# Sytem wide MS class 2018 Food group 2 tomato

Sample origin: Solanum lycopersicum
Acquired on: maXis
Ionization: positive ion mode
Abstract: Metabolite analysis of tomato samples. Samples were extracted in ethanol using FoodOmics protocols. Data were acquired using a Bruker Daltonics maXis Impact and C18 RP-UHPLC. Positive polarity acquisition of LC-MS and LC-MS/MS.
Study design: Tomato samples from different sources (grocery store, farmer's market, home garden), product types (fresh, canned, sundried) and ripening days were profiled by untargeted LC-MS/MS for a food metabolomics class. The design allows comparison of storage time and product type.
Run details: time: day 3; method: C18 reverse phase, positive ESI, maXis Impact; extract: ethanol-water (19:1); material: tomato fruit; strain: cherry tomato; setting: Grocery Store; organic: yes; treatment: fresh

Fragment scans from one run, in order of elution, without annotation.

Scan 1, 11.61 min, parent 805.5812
strong (>30%): 802.8840 803.2210 803.5494 803.8884 805.5844
medium (5-30%): 146.9833 200.9500 216.9196 226.9510 317.8803 525.3451 621.4834 745.4769 746.4731

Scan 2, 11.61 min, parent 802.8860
strong (>30%): 521.3117 802.8759
medium (5-30%): 158.9628 226.9564 262.2567 525.3445 745.4841 799.5533 800.0360

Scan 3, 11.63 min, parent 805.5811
strong (>30%): 803.2208 805.5802
medium (5-30%): 521.3076 525.3427 802.8877 803.5494 803.8814
weak (<5%): 90.9776 200.9507 216.9240 226.9526 317.8813 522.3165 526.3494 621.4931 745.4794 746.4879 802.5453

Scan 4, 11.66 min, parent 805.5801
strong (>30%): 802.8853 803.2221 803.5555 805.5822
medium (5-30%): 158.9622 226.9543 521.3107 522.3170 745.4757 803.8923
weak (<5%): 146.9822 216.9238 525.3441 802.5450

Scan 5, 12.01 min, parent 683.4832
strong (>30%): 615.4962 616.4991
medium (5-30%): 617.4969
weak (<5%): 90.9785 216.9249 313.2705 680.4727

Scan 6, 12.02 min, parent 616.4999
strong (>30%): 616.5008
medium (5-30%): 317.8824 337.2796 359.2620 539.9976 559.5167

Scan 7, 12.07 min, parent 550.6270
strong (>30%): 550.6290
weak (<5%): 205.1581

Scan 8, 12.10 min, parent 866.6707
strong (>30%): 866.6679
medium (5-30%): 226.9506 863.4919
weak (<5%): 864.5005

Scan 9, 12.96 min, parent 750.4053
strong (>30%): 709.3796 710.3823 711.3784
medium (5-30%): 712.3855
weak (<5%): 148.9969 226.9497 317.8844 368.9541 621.4904 693.3495 713.4066 748.4941

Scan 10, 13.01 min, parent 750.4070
strong (>30%): 709.3817 710.3805 711.3867
medium (5-30%): 148.9989 621.4858 712.3820 747.4894 748.5062
weak (<5%): 368.9544

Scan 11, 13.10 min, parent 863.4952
strong (>30%): 863.4875
medium (5-30%): 216.9207 226.9480 583.2568 607.2510 861.4730
weak (<5%): 584.2534 641.5083

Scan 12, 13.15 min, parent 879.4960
strong (>30%): 200.9527 226.9517 286.9920 336.9276 404.9156 472.9026 879.4984
medium (5-30%): 158.9629 283.0240 287.9903 305.0020 337.9290 461.2049 540.8881 582.8752 608.8743 650.8723 718.8491 745.4777 877.5031
weak (<5%): 362.9360 405.9150 430.9176 514.8969 746.4910

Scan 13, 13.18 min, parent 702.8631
strong (>30%): 158.9648 226.9520
medium (5-30%): 227.9588 294.9368 362.9254 430.9106
weak (<5%): 90.9790 200.9502 223.9190 228.9546 280.8979 291.8993

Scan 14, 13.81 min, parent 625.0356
strong (>30%): 622.0294
medium (5-30%): 540.0058 623.0323
weak (<5%): 393.9718 455.9872 475.9931 477.9895 558.0187

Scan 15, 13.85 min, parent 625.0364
strong (>30%): 622.0287
medium (5-30%): 540.0052 623.0315
weak (<5%): 393.9713 475.9926 477.9895 558.0170

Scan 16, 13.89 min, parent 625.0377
strong (>30%): 622.0289
medium (5-30%): 540.0057 623.0316
weak (<5%): 393.9707 475.9943 477.9891 558.0163

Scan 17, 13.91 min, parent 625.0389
strong (>30%): 622.0287
medium (5-30%): 540.0058 623.0325
weak (<5%): 393.9707 455.9873 475.9927 477.9900 558.0175

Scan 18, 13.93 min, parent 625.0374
strong (>30%): 622.0289
medium (5-30%): 540.0057 623.0315
weak (<5%): 393.9698 455.9865 475.9938 477.9892 558.0168
